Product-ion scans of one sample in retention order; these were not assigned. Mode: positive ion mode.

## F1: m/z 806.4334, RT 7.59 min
{"peak_list": {"70.0644": 13, "116.0718": 2, "183.1496": 7, "213.0871": 7, "230.1141": 100, "245.1256": 4, "302.1513": 3, "337.2246": 6, "611.3565": 8}}

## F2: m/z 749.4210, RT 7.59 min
{"peak_list": {"70.0644": 14, "136.0761": 8, "199.1444": 4, "229.1551": 100, "245.1164": 11, "749.4170": 15}}

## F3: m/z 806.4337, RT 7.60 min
{"peak_list": {"70.0641": 12, "133.0604": 4, "155.0823": 5, "213.0874": 5, "230.1136": 100, "245.1268": 3, "302.1520": 3, "337.2236": 6, "365.2193": 5, "594.3250": 6, "611.3532": 6, "774.4120": 4}}

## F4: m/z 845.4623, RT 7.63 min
{"peak_list": {"70.0641": 10, "101.0704": 5, "173.1280": 5, "226.1180": 7, "245.1127": 100, "340.1610": 11, "344.1811": 4, "453.2444": 9, "843.3981": 19, "845.4596": 83}}

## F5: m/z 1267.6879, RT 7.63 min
{"peak_list": {"245.1126": 8, "453.2430": 3, "653.3616": 7, "827.4294": 5, "1145.6375": 4, "1167.6299": 3, "1267.6853": 100}}

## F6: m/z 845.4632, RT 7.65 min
{"peak_list": {"70.0646": 10, "101.0704": 5, "173.1282": 6, "226.1194": 7, "229.1542": 6, "245.1136": 100, "340.1624": 10, "344.1823": 7, "453.2473": 9, "653.3621": 6, "843.4000": 11, "845.4594": 85}}

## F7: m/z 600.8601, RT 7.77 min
{"peak_list": {"70.0646": 32, "110.0719": 12, "155.0819": 27, "183.1483": 8, "211.1445": 6, "229.1549": 83, "251.1507": 10, "279.1459": 5, "348.2040": 9, "392.2289": 5, "600.8606": 100}}

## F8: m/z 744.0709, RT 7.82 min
{"peak_list": {"70.0643": 31, "86.0958": 22, "183.1121": 14, "200.1398": 100, "228.1342": 52, "245.1140": 10, "666.3559": 34, "668.3585": 10, "737.0644": 5, "741.7281": 70, "742.3972": 76, "744.0681": 34}}

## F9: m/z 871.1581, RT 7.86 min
{"peak_list": {"70.0642": 8, "101.0711": 4, "169.1344": 3, "199.1083": 9, "227.1030": 30, "229.1182": 6, "230.1166": 4, "245.1159": 7, "296.1969": 6, "326.1723": 3, "340.1611": 11, "342.1817": 10, "344.1822": 100, "425.2502": 4, "453.2464": 14, "455.2652": 9, "472.2915": 5, "583.3240": 18, "653.3616": 19, "843.4877": 6, "865.1535": 3, "871.1563": 95}}

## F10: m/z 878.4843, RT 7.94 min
{"peak_list": {"86.0962": 5, "227.1037": 16, "245.1132": 35, "344.1811": 48, "878.4808": 100}}

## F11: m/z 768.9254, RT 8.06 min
{"peak_list": {"70.0648": 18, "183.1507": 5, "211.1461": 7, "227.1026": 7, "229.1533": 10, "245.1135": 100, "344.1816": 18, "710.4211": 17}}

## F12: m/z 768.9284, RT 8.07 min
{"peak_list": {"70.0644": 14, "86.0970": 11, "148.0611": 4, "183.1503": 4, "227.1042": 7, "229.1549": 8, "245.1140": 100, "344.1838": 11, "583.3238": 9, "710.4246": 15}}

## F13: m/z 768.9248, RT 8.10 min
{"peak_list": {"70.0645": 12, "86.0964": 9, "120.0804": 2, "155.0813": 3, "183.1499": 3, "211.1453": 4, "227.1034": 4, "245.1130": 100, "310.2106": 5, "344.1814": 9, "355.1614": 3, "583.3240": 6, "710.4197": 10, "768.9235": 26}}

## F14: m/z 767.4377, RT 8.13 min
{"peak_list": {"70.0644": 10, "86.0963": 6, "155.0818": 4, "183.1489": 3, "211.1437": 5, "227.1033": 3, "245.1129": 100, "310.2121": 5, "344.1803": 6, "409.2789": 2, "583.3227": 7, "710.4207": 16, "767.4314": 10}}

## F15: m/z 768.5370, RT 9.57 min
{"peak_list": {"376.2597": 42, "393.2859": 16, "395.2335": 7, "398.2414": 100, "404.2393": 4, "582.8576": 5}}

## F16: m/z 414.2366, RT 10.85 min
{"peak_list": {"91.0538": 3, "119.0852": 78, "135.0799": 6, "396.2257": 22, "414.2351": 100}}

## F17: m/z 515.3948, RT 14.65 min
{"peak_list": {"85.1017": 5, "112.0283": 28, "131.0018": 14, "223.0501": 24, "231.1451": 37, "295.1956": 18, "350.2590": 100, "515.3966": 37}}

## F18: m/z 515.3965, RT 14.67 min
{"peak_list": {"71.0857": 4, "85.1008": 6, "112.0282": 33, "121.0341": 3, "131.0023": 16, "231.1443": 41, "240.1501": 6, "295.1951": 26, "313.2066": 14, "331.2177": 8, "350.2584": 100, "387.2431": 22, "515.3961": 34}}

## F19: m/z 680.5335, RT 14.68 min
{"peak_list": {"115.0867": 1, "231.1438": 8, "350.2590": 44, "353.2670": 100, "354.2705": 16, "387.2428": 2, "515.3970": 21}}

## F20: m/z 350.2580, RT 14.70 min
{"peak_list": {"112.0280": 18, "131.0018": 46, "239.2387": 14, "295.1951": 39, "313.2056": 18, "350.2595": 100}}

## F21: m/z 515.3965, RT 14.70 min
{"peak_list": {"71.0849": 4, "95.0859": 6, "112.0281": 31, "121.0339": 3, "131.0021": 16, "194.1260": 2, "223.0498": 30, "231.1437": 43, "240.1489": 7, "295.1953": 21, "313.2061": 15, "350.2583": 100, "359.2650": 3, "387.2428": 23, "515.3961": 43}}

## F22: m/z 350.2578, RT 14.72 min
{"peak_list": {"81.0694": 5, "95.0853": 11, "112.0283": 32, "131.0020": 84, "295.1949": 57, "313.2068": 39, "350.2589": 100}}

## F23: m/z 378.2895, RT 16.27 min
{"peak_list": {"112.0281": 30, "131.0017": 65, "223.0506": 18, "323.2263": 52, "341.2373": 38, "378.2891": 100}}

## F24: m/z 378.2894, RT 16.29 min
{"peak_list": {"95.0853": 13, "112.0280": 40, "131.0014": 69, "223.0488": 23, "323.2271": 55, "341.2375": 41, "378.2902": 100}}

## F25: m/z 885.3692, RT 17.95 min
{"peak_list": {"119.0855": 100, "313.1966": 2, "377.0548": 10, "571.1637": 5, "649.2127": 7, "689.2433": 11, "767.2889": 7, "807.3187": 5, "885.3654": 80}}

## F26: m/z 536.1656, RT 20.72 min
{"peak_list": {"73.0464": 31, "147.0659": 55, "149.0452": 37, "221.0849": 13, "225.0440": 9, "239.0962": 5, "281.0517": 100, "299.0627": 60, "326.9666": 12, "341.0195": 7, "344.9780": 9, "415.0360": 9, "503.1065": 26, "519.1387": 15, "536.1655": 14}}

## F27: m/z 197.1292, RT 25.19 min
{"peak_list": {"128.9508": 45, "145.9288": 49, "163.9398": 28, "197.1281": 100}}

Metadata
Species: Burkholderia dolosa
Mass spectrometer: impact II
This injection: extract: solid-phase extraction; strain: AU0158; time: 24 h; medium: LB; treatment: untreated control
Project: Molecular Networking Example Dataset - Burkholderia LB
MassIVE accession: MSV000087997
